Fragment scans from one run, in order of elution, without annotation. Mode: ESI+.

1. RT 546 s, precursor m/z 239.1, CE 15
# Peak m/z|Abund
105.1|1368
106.5|2489
115.0|1389
119.0|2634
135.1|2612
137.1|7095
138.1|2861
139.1|1329
145.1|2654
161.1|2240
178.1|1348
179.0|2075
181.0|3235
193.0|1949
195.0|3960
197.0|1431
197.0|10000
197.1|2764
198.0|1887
211.0|1724
211.0|1742
215.1|1781

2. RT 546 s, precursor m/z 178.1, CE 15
# Peak m/z|Abund
77.0|614
91.1|300
119.0|364
137.1|10000
138.1|1257
139.1|312

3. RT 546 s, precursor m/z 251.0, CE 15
# Peak m/z|Abund
119.0|1151
132.5|1138
135.0|4473
144.0|1128
145.0|1477
164.1|1088
165.0|1627
166.9|859
167.0|1268
173.0|1667
179.0|1527
181.1|1198
193.0|10000
194.0|1768
195.0|2385
195.0|2744
195.0|2549
195.1|2396
196.1|1198
211.1|1407
213.1|1107
216.0|1118

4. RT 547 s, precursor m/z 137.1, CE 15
# Peak m/z|Abund
55.2|7251
55.8|8994
58.3|10000
61.3|5405
64.0|6880
67.6|5767
68.4|3423
75.9|4902
76.6|2617
82.0|7217
82.9|3760
83.4|3726
90.9|3389
92.2|3997
96.7|3054
99.4|2651
105.6|3826
106.5|3154
109.4|3088
120.1|2317
137.0|3008
137.1|3071

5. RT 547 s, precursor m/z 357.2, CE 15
# Peak m/z|Abund
75.0|1655
91.1|773
119.0|3398
119.1|1263
121.0|1721
135.1|936
137.0|954
179.0|10000
180.0|2020
181.1|538
195.0|4846
196.0|751
197.0|658
197.1|2101
213.1|619
219.1|1165
221.1|983
235.1|580
237.1|858
254.2|1193
255.1|1621
331.0|941

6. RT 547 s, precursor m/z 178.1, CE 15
# Peak m/z|Abund
77.0|624
91.1|284
93.1|132
119.0|374
137.1|10000
138.1|1223
139.0|364

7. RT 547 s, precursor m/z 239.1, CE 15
# Peak m/z|Abund
75.0|1974
91.1|1119
106.0|1497
117.0|833
117.0|903
118.5|1194
137.1|10000
138.1|2219
148.9|792
165.1|1635
179.1|1736
179.6|779
181.0|1521
193.0|1484
195.0|893
195.0|1196
195.0|1083
197.0|848
197.0|4304
199.0|893
211.0|1021
216.0|956

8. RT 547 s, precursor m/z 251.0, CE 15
# Peak m/z|Abund
111.0|1840
126.9|1052
133.1|968
133.1|1246
135.0|5542
137.0|1077
151.1|2360
162.0|1343
165.0|3337
173.0|1803
179.0|992
179.0|2917
181.1|1028
193.0|7539
193.1|1840
194.0|2517
195.0|4983
195.0|10000
195.1|1658
212.0|1599
213.0|1017
213.1|1163

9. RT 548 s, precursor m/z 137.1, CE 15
# Peak m/z|Abund
78.1|3611
83.3|1555
97.0|2500
99.0|1573
107.1|1482
109.2|1389
119.0|2871
120.2|8149
121.1|3333
130.6|2854
137.1|10000
137.3|3611

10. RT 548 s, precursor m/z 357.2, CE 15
# Peak m/z|Abund
75.0|733
91.1|512
119.0|3198
119.1|725
121.0|952
135.1|694
137.0|759
138.0|350
179.0|10000
180.0|980
180.1|654
181.0|392
193.1|562
195.0|4807
197.1|1460
197.1|432
213.1|708
219.1|770
237.1|1019
249.4|378
254.2|371
255.1|387

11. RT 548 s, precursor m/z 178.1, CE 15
# Peak m/z|Abund
77.0|349
91.1|418
93.1|115
119.0|143
119.0|414
135.0|106
137.1|10000
138.1|1028
139.1|325

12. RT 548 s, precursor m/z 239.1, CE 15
# Peak m/z|Abund
73.1|1313
119.0|2830
121.0|1826
121.0|1960
125.0|1337
129.0|1982
133.1|2472
135.0|3765
137.1|10000
138.1|1381
139.0|3652
151.0|1715
165.1|2539
179.0|3052
180.1|1337
181.0|1871
193.0|1708
195.0|2891
197.0|4907
197.0|6562
197.1|1880
210.1|1648

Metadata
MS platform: Waters SYNAPT G2-S
